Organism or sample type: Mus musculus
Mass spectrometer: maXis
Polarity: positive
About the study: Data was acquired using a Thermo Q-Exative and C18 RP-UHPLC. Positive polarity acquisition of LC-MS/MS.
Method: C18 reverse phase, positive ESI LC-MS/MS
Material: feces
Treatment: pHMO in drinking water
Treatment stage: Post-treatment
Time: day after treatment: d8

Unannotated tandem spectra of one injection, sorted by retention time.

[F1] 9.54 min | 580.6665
strong (>30%): 580.6660
weak (<5%): 87.0347 99.0686 117.0800 158.9489 262.8386 331.1737 361.1834 375.2071 389.2169 390.2175 438.2447 445.2312 447.2438 477.2589 482.2734 505.2795 535.2958 563.3184

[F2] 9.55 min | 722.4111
strong (>30%): 722.4116
weak (<5%): 99.0714 117.0800 177.0991 216.1160 338.1740 347.1808 360.6744 361.1884 391.1981 395.2182 405.2078 419.2202 432.2307 449.2331 475.2570 476.2534 483.2570 511.2825 519.2816 609.3200 651.3648 667.3550 697.3647 719.3925 719.7219 720.3939 720.4384

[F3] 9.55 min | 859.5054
strong (>30%): 859.5056
weak (<5%): 90.0555 117.0800 186.1059 233.1571 331.1836 361.1875 419.2167 447.2491 467.2593 505.2907 506.2921 550.3039 651.3754 679.3965 709.4028 710.4097 723.4222 737.4025 766.7669 768.4327 801.1199 814.7928 815.1229 815.4588 815.7861 848.2189 855.5389

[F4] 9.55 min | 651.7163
strong (>30%): 133.0753 305.1273 309.1478 342.1934 363.1644 380.7131 389.2124 396.2066 409.2298 416.2219 421.1979 425.2208 425.7191 447.2513 454.2398 483.2567 484.2669 505.2851 512.2740 541.2932 541.7930 563.3274 621.3680 629.3558 629.6898 630.0346 649.0311 649.3639

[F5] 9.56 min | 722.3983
strong (>30%): 722.3990
weak (<5%): 89.0506 133.0730 144.0629 157.1006 175.1134 255.1286 359.1813 377.1756 391.1862 403.1964 418.2112 419.2134 437.1920 447.2349 461.2357 476.2401 483.7454 490.2534 491.2612 534.2745 541.2925 551.2748 579.3090 609.3441 674.0408 708.3807 719.3832

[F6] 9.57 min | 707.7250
strong (>30%): 707.7242
weak (<5%): 87.0359 89.0494 117.0781 133.0734 177.0930 197.0956 367.1745 367.6791 374.1807 391.1850 405.2014 419.1947 419.2196 432.7205 435.2122 446.2391 447.2385 555.3043 580.3113 653.3375 658.6991 659.0273 659.3589 667.3617 704.7136 705.0291 705.3879

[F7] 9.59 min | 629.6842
strong (>30%): 629.6836
weak (<5%): 87.0340 108.0754 117.0780 157.1035 175.1141 333.1537 343.6768 380.2075 390.2122 391.1850 433.2258 439.2280 447.2440 449.2160 453.2363 468.2484 505.2782 520.2863 607.3392 609.3157 621.3539 627.8354 628.0809

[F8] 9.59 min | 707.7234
strong (>30%): 707.7233
weak (<5%): 87.0357 89.0489 133.0721 157.1053 197.0910 255.1276 333.1458 345.1645 375.1935 381.1861 388.1938 389.1745 391.1847 403.1964 424.7155 425.2184 435.2067 439.7318 447.2327 453.2416 505.2714 519.2668 659.0355 705.3687 705.6698 706.1580

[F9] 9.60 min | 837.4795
strong (>30%): 837.4791
weak (<5%): 117.0755 175.1124 313.1599 317.1555 389.2094 433.2343 438.2361 447.2462 467.2483 491.2624 549.3049 608.3450 621.3496 665.3694 679.3934 723.4094 785.4325 785.7681 786.0953 814.7859 815.1002 815.1521 815.4440 815.7746

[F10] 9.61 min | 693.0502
strong (>30%): 693.0496
weak (<5%): 89.0494 117.0768 133.0714 151.0656 157.1072 177.0931 347.1650 391.1876 410.2131 417.2224 419.2126 424.2204 435.2062 477.2542 489.7602 493.2430 497.2607 621.3503 637.3472 644.6879 651.3547 681.3580 682.3584 690.0250 690.8985 691.3947

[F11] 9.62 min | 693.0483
strong (>30%): 693.0479
weak (<5%): 99.0706 115.0627 133.0707 157.1037 177.0916 333.1497 347.1613 361.1779 405.1952 417.2196 418.2183 419.2200 421.1916 429.2336 446.2299 447.2331 449.2232 461.2326 493.2442 507.2574 593.3167 644.6939 667.3478 690.0219 690.3876 691.0092 691.3870

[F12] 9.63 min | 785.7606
strong (>30%): 785.7604
weak (<5%): 89.0483 133.0710 144.0609 157.1021 319.1358 353.1576 418.2036 469.2271 490.2591 491.2576 527.2695 542.2850 563.2861 567.2843 584.3047 623.3214 637.3389 693.0446 707.3726 707.7117 727.3824 731.7253 737.0701 737.4030 737.7448 781.4191 782.7492

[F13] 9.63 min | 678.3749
strong (>30%): 678.3738
weak (<5%): 133.0685 350.1708 388.1998 401.1935 405.2019 439.7353 446.2259 449.2186 463.2426 475.2546 504.2663 535.2812 629.3498 629.6783 630.0101 630.3428 637.3379 651.3506 664.5998 664.8411 675.3536 675.6080 675.6818 675.8562 676.0214 676.1078 676.3623

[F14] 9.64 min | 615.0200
strong (>30%): 615.0189
weak (<5%): 115.0666 117.0813 157.1070 233.1532 313.1694 331.1794 359.1872 371.2101 375.1965 388.2044 389.2159 405.2021 446.2415 447.2516 448.2510 449.2311 489.2602 496.7807 504.2775 505.2861 521.2738 563.3236 613.0795

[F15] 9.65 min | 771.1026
strong (>30%): 771.1044
weak (<5%): 99.0718 117.0795 137.0941 144.0616 175.1192 184.8699 388.2125 393.1687 403.2040 405.2053 461.7472 491.2531 527.2842 549.2798 549.2956 609.3294 678.7290 695.3929 711.4011 716.7291 717.0681 722.0735 722.4107 760.8210 768.7478 768.7822 769.4493

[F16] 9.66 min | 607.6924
strong (>30%): 117.0800 133.0735 157.1131 175.1188 289.1335 313.1682 322.1740 347.1697 351.1983 380.2083 388.2085 389.2135 405.2087 409.2260 417.2229 417.7208 438.2424 446.2404 446.7454 447.2499 454.2487 467.2600 475.2594 504.2917 505.2857 521.2740 605.8300 606.0968

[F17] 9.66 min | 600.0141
strong (>30%): 600.0097
medium (5-30%): 389.2123
weak (<5%): 99.0687 108.0761 115.0649 117.0791 157.1071 175.1162 205.1262 255.1341 331.1804 361.1858 380.2098 405.2092 409.2302 419.2181 424.2317 429.2397 447.2458 467.2583 467.7612 477.2611 478.2602 496.2888 505.2893 563.3215 593.3272 597.3325

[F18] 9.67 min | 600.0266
strong (>30%): 600.0269
weak (<5%): 87.0383 99.0736 108.0791 117.0812 175.1221 233.1600 331.1849 351.2056 361.1915 373.2184 389.2282 395.2171 405.2148 419.2325 424.7409 429.2582 433.2478 445.2516 447.2606 448.2644 453.2684 482.2806 505.2994 525.2994 535.3067 579.3339 593.3439

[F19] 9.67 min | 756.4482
strong (>30%): 756.4479
weak (<5%): 87.0370 144.0673 175.1218 177.1022 333.1661 338.1782 367.6988 381.2071 388.2144 393.1858 396.2158 410.2264 411.2163 439.2424 446.2588 447.7378 463.2530 468.2663 483.2686 512.2922 534.3008 702.4081 702.7341 707.4177 707.7515 739.4271 753.4247

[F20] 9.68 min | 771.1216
strong (>30%): 771.1207
weak (<5%): 115.0684 133.0775 144.0670 158.0853 172.0970 178.1021 393.1747 437.2039 461.7715 469.2574 497.7671 498.2706 512.2870 520.2897 520.8093 527.7964 614.3398 679.3714 695.4099 701.4222 712.4230 716.7496 717.0751 717.4069 723.4358 724.0833 768.7072

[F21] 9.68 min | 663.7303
strong (>30%): 663.7290
weak (<5%): 99.0738 117.0840 133.0794 157.1149 175.1210 191.1171 313.1754 361.1887 363.1707 377.1876 388.2233 405.2195 423.7299 424.2383 446.2509 477.2735 479.2495 482.2701 493.2638 505.2999 563.3345 609.3483 637.3713 644.0457 651.3693 661.1190 661.3800

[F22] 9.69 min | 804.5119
strong (>30%): 117.0819 157.1120 175.1207 186.1107 197.1006 233.1584 313.1750 331.1873 389.2237 429.2477 447.2616 487.2917 505.2972 506.3035 563.3398 621.3759 679.4111 737.4531 756.1152 756.4466 756.7813 757.1183 795.4909 800.7988 801.1443 802.1205
medium (5-30%): 503.2846 622.3807

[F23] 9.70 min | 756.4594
strong (>30%): 756.4596
weak (<5%): 87.0368 89.0557 108.0804 117.0842 133.0779 144.0691 166.0819 210.1048 313.1787 381.2095 391.2069 409.2238 410.7309 446.2565 463.2671 490.7904 497.2896 527.3026 571.8316 579.3519 678.0920 678.4591 702.4230 707.4272 708.0876 753.8273 754.4327

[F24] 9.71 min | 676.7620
strong (>30%): 117.0837 173.0872 177.1039 233.1608 305.1390 367.1958 389.2281 390.2385 396.2147 421.2191 424.7331 425.2405 425.7384 433.2529 438.2572 447.2693 454.2498 483.7773 505.3072 563.3477 653.3686 665.4053 673.0812 673.7396 674.0639
medium (5-30%): 374.1984 512.7916 570.3298

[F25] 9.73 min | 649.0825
strong (>30%): 649.0822
weak (<5%): 99.0775 108.0819 117.0848 133.0814 157.1157 175.1292 313.1891 331.1972 366.2151 380.2322 389.2413 424.2573 445.2611 447.2781 453.2732 463.2696 468.2860 477.2908 482.2995 491.3112 493.2814 505.3210 521.3109 563.3607 621.3928 637.3885 646.3923

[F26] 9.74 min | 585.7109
strong (>30%): 585.7093
medium (5-30%): 583.8678
weak (<5%): 117.0874 161.1154 331.1992 354.1789 375.2311 389.2380 429.2672 431.2583 433.2628 447.2823 460.2783 491.2979 497.3038 506.3199 518.3242 549.3475 563.3530 580.4347

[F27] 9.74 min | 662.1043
strong (>30%): 115.0716 117.0888 233.1668 313.1875 371.2284 377.2043 389.2415 403.2385 429.2681 432.2513 433.2643 435.2400 438.2666 438.7751 447.2771 461.2771 467.3040 479.2698 491.3004 503.3046 505.3155 549.3389 595.3500 607.3818 609.3715 621.3981 658.7457

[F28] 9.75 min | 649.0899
strong (>30%): 649.0894
weak (<5%): 117.0888 157.1190 175.1304 177.1076 233.1682 333.1841 371.2304 372.2275 380.2380 381.2308 389.2423 391.2203 405.2366 409.2527 410.2521 439.2640 447.2842 460.2847 468.2888 505.3239 563.3596 579.3665 607.3903 621.4063 623.3834

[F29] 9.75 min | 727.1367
strong (>30%): 727.1367
weak (<5%): 115.0703 117.0866 329.1890 359.2133 403.2348 425.7604 439.2718 446.2755 463.2748 494.2906 497.3028 505.3228 556.3551 563.3551 637.3978 651.4141 663.4255 668.4018 673.0903 678.1024 678.4397 679.4375 711.4473 723.4797 724.4499

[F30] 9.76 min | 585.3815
strong (>30%): 585.3820
weak (<5%): 117.0863 175.1316 239.1437 313.1950 331.2078 332.2054 344.2083 351.7231 373.2356 375.2327 389.2412 390.2501 409.2616 429.2698 433.2708 434.2687 447.2867 477.2901 489.3026 546.3306 549.3431 564.3680 583.4427 583.8738

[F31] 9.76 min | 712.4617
strong (>30%): 712.4621
weak (<5%): 115.0725 117.0889 133.0831 345.1995 361.2153 374.7278 377.2042 381.2256 395.2441 405.2331 419.2557 439.2682 446.2708 446.7907 447.2790 475.2922 621.3958 663.4220 663.7617 664.1023 664.4375 664.7684 667.4108 679.4500 709.4465 710.1125 710.4485

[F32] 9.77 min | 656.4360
strong (>30%): 89.0581 115.0718 117.0891 133.0816 151.0828 175.1316 197.1109 313.1906 319.1651 351.2133 374.2180 380.2419 389.2412 403.2371 403.7421 432.2662 435.2463 438.2835 447.2848 461.2794 461.7850 490.3033 505.3263 563.3678 634.0776 634.4103 634.7441 635.4025

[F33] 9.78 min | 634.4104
strong (>30%): 634.4092
weak (<5%): 108.0806 115.0716 117.0871 157.1173 233.1691 313.1929 333.1773 359.2133 388.2364 389.2415 391.2165 405.2341 419.2510 433.2664 447.2811 460.2823 460.8050 463.2762 505.3215 507.3025 562.3528 564.3626 631.3920 631.6398 631.8986 632.1437 632.3952

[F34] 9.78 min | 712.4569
strong (>30%): 712.4570
weak (<5%): 99.0760 117.0890 133.0820 157.1223 175.1284 177.1080 313.1923 345.1943 363.1892 366.2177 377.2014 419.2491 432.2583 439.2621 453.2825 463.2699 468.2881 490.2927 507.2921 609.3670 663.4224 663.7547 664.0833 679.4167 710.2141 710.4644 710.6987

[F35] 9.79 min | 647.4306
strong (>30%): 117.0873 313.1894 331.2018 333.1805 352.7108 380.2319 381.2251 389.2419 409.2541 410.2457 438.2769 439.2722 439.7603 447.2813 448.2889 449.2651 468.2875 497.3062 505.3164 526.3290 563.3638 621.3975 623.3848 643.7354 644.0759 644.4067

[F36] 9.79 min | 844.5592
strong (>30%): 844.5603
weak (<5%): 157.1168 175.1284 186.1179 233.1710 331.2021 389.2425 447.2804 448.2872 487.3178 505.3212 563.3577 619.3915 621.3982 679.4426 737.4795 738.4952 756.8193 790.1656 790.5010 790.8294 791.1812 795.5323 819.5186 819.8475 841.5586 841.8886 842.2337

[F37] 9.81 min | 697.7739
strong (>30%): 697.7743
weak (<5%): 79.0597 101.0938 115.0724 117.0859 119.0805 175.1259 177.1063 195.1134 388.7316 402.7394 403.2324 405.2356 410.2382 417.2477 419.2442 424.2567 446.7706 475.7930 511.3278 535.3226 561.3458 579.3551 581.3315 649.0757 649.4109 678.4113 695.4229

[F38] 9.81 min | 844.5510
strong (>30%): 844.5505
weak (<5%): 117.0869 175.1283 186.1168 233.1642 235.1506 273.1786 302.7016 389.2368 390.2369 447.2772 448.2813 505.3131 506.3154 563.3558 621.3963 679.4349 680.4383 737.4756 790.1607 790.4921 790.8281 791.1660 819.5189 841.8730 842.2201 842.5636 842.8879

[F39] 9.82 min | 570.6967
strong (>30%): 570.6956
medium (5-30%): 389.2385
weak (<5%): 115.0701 117.0865 184.8818 213.0117 255.0513 255.1505 273.1606 313.1852 331.1953 351.2081 380.2309 380.7307 400.2496 409.2475 409.7563 447.2749 448.2809 505.3118 563.3591 566.0336

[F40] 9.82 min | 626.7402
strong (>30%): 117.0869 157.1171 175.1274 255.1488 313.1856 331.1953 347.1887 359.2104 375.2184 380.2297 388.2292 389.2374 405.2333 409.2466 417.2528 417.7542 438.2696 445.2572 446.2665 446.7711 447.2778 463.2689 467.2888 475.2867 475.7864 503.3013 504.3083 579.3409

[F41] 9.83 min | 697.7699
strong (>30%): 697.7697
weak (<5%): 108.0803 117.0864 133.0797 157.1172 197.1123 373.2104 389.2333 403.2305 419.2484 424.2491 425.2439 447.2718 453.2718 453.7724 477.2801 490.2847 491.3020 497.2925 505.3152 521.3051 563.3510 565.3345 648.7295 695.4276

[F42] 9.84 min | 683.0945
strong (>30%): 683.0944
weak (<5%): 99.0745 108.0800 115.0711 117.0867 133.0783 175.1262 303.1605 361.2015 405.2300 417.2405 419.2454 433.2577 435.2375 447.2701 453.2695 493.2798 533.3234 593.3674 634.0601 634.3990 634.7292 637.3884 679.4015 679.6601 679.9229 680.0815 680.1594

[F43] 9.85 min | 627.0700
strong (>30%): 115.0707 117.0869 157.1155 191.1175 289.1461 313.1853 331.1969 350.2006 359.2112 371.7211 373.2167 380.2300 380.7294 387.2144 389.2346 395.7358 405.2275 409.2492 417.7451 446.2632 447.2694 475.2788 503.2997 505.3071 534.3220 554.3448 563.3533 579.3452

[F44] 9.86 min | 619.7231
strong (>30%): 619.7234
weak (<5%): 108.0808 117.0865 157.1157 303.1639 347.1912 366.2107 371.2248 380.2283 389.2350 395.7320 409.2492 419.2401 438.2705 447.2735 448.2775 477.2806 503.2987 505.3108 525.3402 539.9763 540.3250 557.9979 563.3530

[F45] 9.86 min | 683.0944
strong (>30%): 683.0941
weak (<5%): 115.0710 117.0862 133.0772 157.1165 175.1245 233.1624 305.1450 361.2070 389.2329 391.2096 419.2408 431.2612 447.2721 477.2819 491.3027 493.2783 503.2934 505.3151 518.3234 563.3480 579.3603 634.4000 663.4062 667.4017 667.8960 679.4218 680.4177

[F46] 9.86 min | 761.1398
strong (>30%): 761.1390
medium (5-30%): 712.4391
weak (<5%): 115.0690 133.0805 175.1269 177.1035 367.2249 381.2176 403.2274 424.2545 430.2531 446.2616 453.2728 475.2722 505.2946 507.2926 519.8076 533.3134 539.3230 681.4038 697.4166 712.7740 713.1143 713.4469 726.4222 741.7827 742.4450 758.1107

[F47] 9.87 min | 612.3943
strong (>30%): 115.0705 117.0850 175.1248 313.1856 331.1949 361.2028 366.2141 371.2242 380.2330 389.2344 395.2324 409.2494 419.2432 424.2521 424.7537 438.2672 447.2747 453.2766 453.7726 460.2749 467.2872 467.7843 482.2935 482.7892 511.3069 535.3153 563.3499 610.3889

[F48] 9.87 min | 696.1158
strong (>30%): 133.0805 157.0965 157.1156 186.1152 313.1847 351.2078 367.2020 389.2351 409.2476 432.2526 433.2542 438.2678 447.2728 448.2747 454.2589 454.7611 491.2968 505.3134 512.3018 541.8207 563.3514 607.3759 621.3950 653.3791 679.4301 692.4170 692.7573 693.0956

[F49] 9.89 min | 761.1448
strong (>30%): 761.1456
weak (<5%): 89.0554 157.1171 173.0903 233.1642 349.1704 366.2150 401.2356 410.2384 410.7393 417.2459 424.2484 425.2491 497.3066 504.3091 534.3129 541.8469 563.8450 639.3631 651.4003 682.7676 695.4398 712.4433 712.7827 713.4439 739.4584 757.4756 759.4911

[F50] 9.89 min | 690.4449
strong (>30%): 115.0719 117.0870 133.0827 173.0914 313.1877 331.1935 338.1913 363.1836 367.2069 389.2368 396.2281 425.2451 447.2775 454.2648 454.7679 483.2842 483.7882 490.2934 505.3138 512.2979 519.3209 537.3054 541.3293 561.3358 563.3512 668.0834 668.4291 668.7557

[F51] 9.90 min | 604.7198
strong (>30%): 604.7169
weak (<5%): 108.0797 115.0735 117.0869 157.1172 175.1242 184.8799 313.1835 331.1920 343.1989 361.2023 373.2174 375.2265 389.2356 390.2440 402.2383 404.7263 419.2444 433.2650 447.2781 448.2818 467.2968 491.3041 496.3029 505.3115 563.3531 603.0217
